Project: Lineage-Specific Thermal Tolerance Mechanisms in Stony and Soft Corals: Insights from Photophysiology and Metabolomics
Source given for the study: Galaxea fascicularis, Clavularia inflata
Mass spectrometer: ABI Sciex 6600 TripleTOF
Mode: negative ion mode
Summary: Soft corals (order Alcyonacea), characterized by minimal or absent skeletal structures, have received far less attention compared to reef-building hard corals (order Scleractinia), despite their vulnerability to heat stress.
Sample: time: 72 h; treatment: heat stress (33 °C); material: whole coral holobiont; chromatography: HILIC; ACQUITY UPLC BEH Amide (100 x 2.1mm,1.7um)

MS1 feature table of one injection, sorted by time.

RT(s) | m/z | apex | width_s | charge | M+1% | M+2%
257 | 75.009 | 4.6e6 | 5 | - | - | -
257 | 259.013 | 1.4e6 | 3 | - | - | -
257 | 140.010 | 1.4e6 | 3 | 1 | 15 | -
257 | 356.999 | 1.0e6 | 3 | - | - | -
257 | 199.010 | 9.5e5 | 3 | - | - | -
257 | 341.022 | 8.1e5 | 3 | - | - | -
257 | 371.032 | 5.3e5 | 4 | - | - | -
258 | 227.006 | 3.9e6 | 3 | - | - | -
258 | 112.015 | 3.6e6 | 10 | - | - | -
258 | 71.014 | 2.5e6 | 3 | - | - | -
258 | 256.059 | 2.4e6 | 4 | - | - | -
258 | 147.030 | 2.1e6 | 3 | - | - | -
258 | 97.041 | 1.5e6 | 241 | - | - | -
258 | 155.020 | 7.7e5 | 5 | - | - | -
258 | 258.056 | 7.3e5 | 3 | - | - | -
258 | 246.955 | 7.2e5 | 3 | - | - | -
258 | 291.977 | 6.6e5 | 3 | - | - | -
258 | 106.041 | 9.2e6 | 7 | - | - | -
258 | 90.010 | 3.3e6 | 11 | - | - | -
258 | 134.000 | 2.0e6 | 20 | - | - | -
260 | 87.020 | 5.0e6 | 13 | - | - | -
260 | 194.906 | 1.8e6 | 8 | - | - | -
260 | 168.015 | 1.1e6 | 69 | - | - | -
260 | 328.045 | 7.7e5 | 5 | - | - | -
260 | 317.004 | 6.6e5 | 29 | - | - | -
262 | 106.041 | 8.7e6 | 3 | - | - | -
262 | 164.072 | 1.1e6 | 12 | - | - | -
262 | 166.037 | 9.5e5 | 5 | - | - | -
263 | 90.010 | 2.5e6 | 6 | - | - | -
263 | 120.031 | 6.2e5 | 34 | - | - | -
264 | 82.030 | 3.4e6 | 11 | 1 | 6 | -
266 | 106.041 | 8.4e6 | 3 | - | - | -
266 | 152.996 | 2.2e6 | 5 | - | - | -
266 | 117.929 | 5.9e5 | 17 | - | - | -
266 | 116.929 | 5.5e6 | 15 | - | - | -
270 | 168.034 | 3.3e6 | 9 | - | - | -
270 | 218.103 | 8.1e5 | 7 | - | - | -
270 | 165.034 | 6.0e5 | 3 | - | - | -
270 | 112.015 | 3.7e6 | 14 | - | - | -
270 | 517.004 | 1.6e6 | 27 | - | - | -
270 | 201.038 | 6.6e5 | 11 | - | - | -
270 | 185.047 | 6.1e5 | 105 | - | - | -
271 | 199.805 | 5.2e6 | 28 | - | - | -
271 | 82.041 | 4.8e6 | 7 | 1 | 5 | -
271 | 175.025 | 4.1e6 | 5 | - | - | -
271 | 124.052 | 2.7e6 | 114 | - | - | -
271 | 130.087 | 2.0e6 | 19 | - | - | -
271 | 169.062 | 1.9e6 | 4 | - | - | -
271 | 207.051 | 1.6e6 | 5 | - | - | -
271 | 223.028 | 1.3e6 | 3 | - | - | -
271 | 441.018 | 8.8e5 | 31 | - | - | -
271 | 503.025 | 7.4e5 | 26 | - | - | -
271 | 682.977 | 5.6e5 | 19 | 1 | 59 | -
271 | 541.006 | 5.5e5 | 5 | 1 | 49 | 45
272 | 195.811 | 8.2e6 | 28 | - | - | -
272 | 98.025 | 3.8e6 | 28 | - | - | -
272 | 82.030 | 3.1e6 | 3 | - | - | -
272 | 89.024 | 1.2e6 | 27 | - | - | -
272 | 142.051 | 1.0e6 | 5 | - | - | -
272 | 201.802 | 9.9e5 | 17 | - | - | -
272 | 193.816 | 5.1e5 | 19 | - | - | -
273 | 345.034 | 2.4e6 | 20 | - | - | -
273 | 166.995 | 9.5e5 | 24 | - | - | -
273 | 189.980 | 7.0e5 | 28 | - | - | -
273 | 667.000 | 6.0e5 | 17 | 1 | 57 | -
273 | 218.999 | 5.8e5 | 26 | - | - | -
274 | 139.026 | 7.7e6 | 6 | 1 | 5 | -
274 | 181.048 | 6.3e6 | 3 | - | - | -
274 | 138.042 | 3.5e6 | 3 | - | - | -
274 | 260.024 | 2.8e6 | 5 | 1 | 14 | -
274 | 96.020 | 1.9e6 | 8 | - | - | -
274 | 157.036 | 1.1e6 | 26 | - | - | -
274 | 485.049 | 9.2e5 | 18 | - | - | -
274 | 282.005 | 8.5e5 | 5 | - | - | -
274 | 328.020 | 5.7e5 | 15 | - | - | -
274 | 144.067 | 5.3e5 | 7 | - | - | -
274 | 259.046 | 5.3e5 | 11 | - | - | -
274 | 501.027 | 2.3e6 | 25 | 1 | 43 | -
274 | 341.999 | 1.5e6 | 30 | - | - | -
274 | 164.022 | 1.1e6 | 3 | - | - | -
274 | 216.992 | 7.7e5 | 18 | - | - | -
274 | 327.023 | 5.9e5 | 26 | - | - | -
274 | 686.960 | 5.8e5 | 3 | 2 | 80 | -
275 | 343.037 | 8.3e6 | 24 | 1 | 32 | -
275 | 82.041 | 4.9e6 | 5 | - | - | -
275 | 75.009 | 3.7e6 | 9 | - | - | -
275 | 203.030 | 2.2e6 | 27 | - | - | -
275 | 326.022 | 1.6e6 | 28 | - | - | -
275 | 290.034 | 1.0e6 | 5 | - | - | -
275 | 312.016 | 5.7e5 | 4 | - | - | -
275 | 486.051 | 5.3e5 | 18 | - | - | -
276 | 374.992 | 5.4e6 | 26 | 1 | 14 | -
276 | 87.020 | 4.2e6 | 4 | - | - | -
276 | 301.027 | 1.0e6 | 48 | - | - | -
276 | 299.006 | 9.6e5 | 34 | - | - | -
276 | 379.004 | 7.7e5 | 18 | - | - | -
276 | 141.017 | 5.7e6 | 104 | 1 | 5 | -
276 | 186.008 | 3.4e6 | 28 | - | - | -
276 | 82.030 | 3.3e6 | 5 | - | - | -
276 | 185.010 | 3.0e6 | 28 | - | - | -
